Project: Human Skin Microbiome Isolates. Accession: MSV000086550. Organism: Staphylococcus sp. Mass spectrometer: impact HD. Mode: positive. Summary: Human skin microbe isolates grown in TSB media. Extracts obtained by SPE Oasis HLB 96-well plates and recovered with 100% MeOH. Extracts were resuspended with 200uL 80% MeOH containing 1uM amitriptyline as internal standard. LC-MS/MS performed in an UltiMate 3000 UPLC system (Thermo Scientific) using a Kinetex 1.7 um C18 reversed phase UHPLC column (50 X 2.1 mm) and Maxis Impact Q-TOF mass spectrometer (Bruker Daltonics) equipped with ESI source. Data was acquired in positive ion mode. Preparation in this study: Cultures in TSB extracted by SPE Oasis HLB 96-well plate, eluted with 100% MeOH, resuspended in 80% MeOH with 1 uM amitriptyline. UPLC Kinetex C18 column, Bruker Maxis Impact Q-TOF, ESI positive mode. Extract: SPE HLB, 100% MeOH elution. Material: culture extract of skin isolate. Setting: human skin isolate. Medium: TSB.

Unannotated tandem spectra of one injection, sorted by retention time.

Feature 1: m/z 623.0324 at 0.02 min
289.9314 | 62 / 331.9445 | 87 / 351.9502 | 64 / 393.9628 | 200 / 413.9702 | 132 / 415.9654 | 112 / 455.9837 | 173 / 457.9770 | 46 / 475.9899 | 195 / 477.9844 | 361 / 540.0037 | 935 / 541.0078 | 87 / 558.0139 | 311 / 623.0329 | 999

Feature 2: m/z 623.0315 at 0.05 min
289.9303 | 66 / 331.9442 | 100 / 351.9510 | 72 / 393.9635 | 239 / 413.9708 | 137 / 415.9662 | 142 / 455.9833 | 204 / 457.9790 | 70 / 475.9900 | 212 / 477.9854 | 377 / 540.0037 | 996 / 541.0053 | 83 / 558.0144 | 329 / 623.0313 | 999

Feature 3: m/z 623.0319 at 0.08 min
289.9309 | 65 / 331.9443 | 125 / 351.9519 | 78 / 393.9636 | 198 / 413.9708 | 123 / 415.9667 | 122 / 455.9833 | 169 / 457.9781 | 68 / 475.9896 | 227 / 477.9853 | 369 / 540.0042 | 959 / 541.0068 | 90 / 558.0149 | 292 / 623.0319 | 999

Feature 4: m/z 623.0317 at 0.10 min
289.9304 | 67 / 331.9433 | 111 / 351.9512 | 87 / 393.9634 | 245 / 413.9706 | 145 / 415.9656 | 127 / 455.9826 | 187 / 457.9795 | 66 / 475.9900 | 214 / 477.9849 | 345 / 540.0042 | 954 / 541.0075 | 107 / 558.0139 | 345 / 623.0317 | 999

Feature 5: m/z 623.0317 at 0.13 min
287.9356 | 52 / 331.9443 | 105 / 351.9507 | 80 / 393.9636 | 230 / 413.9713 | 144 / 415.9662 | 144 / 455.9834 | 191 / 457.9779 | 69 / 475.9894 | 203 / 477.9848 | 390 / 540.0036 | 999 / 541.0052 | 87 / 558.0149 | 331 / 623.0316 | 988

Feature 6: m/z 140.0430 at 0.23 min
77.0050 | 468 / 91.0219 | 596 / 92.0260 | 80 / 93.0386 | 148 / 94.0094 | 95 / 95.0175 | 164 / 102.0154 | 112 / 103.0239 | 999 / 104.0296 | 127 / 105.0149 | 217 / 119.0226 | 68 / 121.0371 | 467 / 122.0396 | 167 / 140.0416 | 102

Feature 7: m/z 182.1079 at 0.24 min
70.0311 | 57 / 83.0284 | 158 / 84.0504 | 51 / 91.0236 | 244 / 92.0262 | 58 / 95.0289 | 999 / 96.0314 | 51 / 100.0461 | 88 / 107.0211 | 59 / 110.0426 | 81 / 119.0216 | 156 / 123.0159 | 166 / 136.0499 | 215 / 182.1069 | 59

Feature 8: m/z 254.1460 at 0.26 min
70.0301 | 41 / 98.0294 | 108 / 125.0439 | 206 / 167.0956 | 363 / 194.1089 | 109 / 195.0932 | 999 / 196.0963 | 74 / 254.1460 | 95

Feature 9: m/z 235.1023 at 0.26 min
70.0300 | 58 / 82.0196 | 83 / 83.0274 | 58 / 93.0132 | 57 / 110.0423 | 999 / 146.0355 | 71 / 149.0470 | 48 / 154.0504 | 46 / 162.0797 | 173 / 166.0391 | 53 / 207.1057 | 72 / 217.0905 | 86 / 235.1027 | 534

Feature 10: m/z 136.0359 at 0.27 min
77.0048 | 64 / 91.0227 | 86 / 91.9931 | 209 / 94.0087 | 55 / 103.0240 | 125 / 109.0220 | 55 / 119.0075 | 999 / 120.0092 | 54 / 121.0372 | 74 / 136.0362 | 488

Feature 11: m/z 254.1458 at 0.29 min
70.0300 | 42 / 98.0294 | 108 / 125.0441 | 214 / 167.0956 | 368 / 194.1090 | 92 / 195.0931 | 999 / 196.0965 | 78 / 254.1462 | 83

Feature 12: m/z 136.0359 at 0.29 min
77.0049 | 56 / 91.0226 | 80 / 91.9928 | 233 / 94.0089 | 62 / 103.0243 | 90 / 109.0217 | 54 / 119.0074 | 999 / 120.0099 | 50 / 121.0367 | 56 / 136.0360 | 492
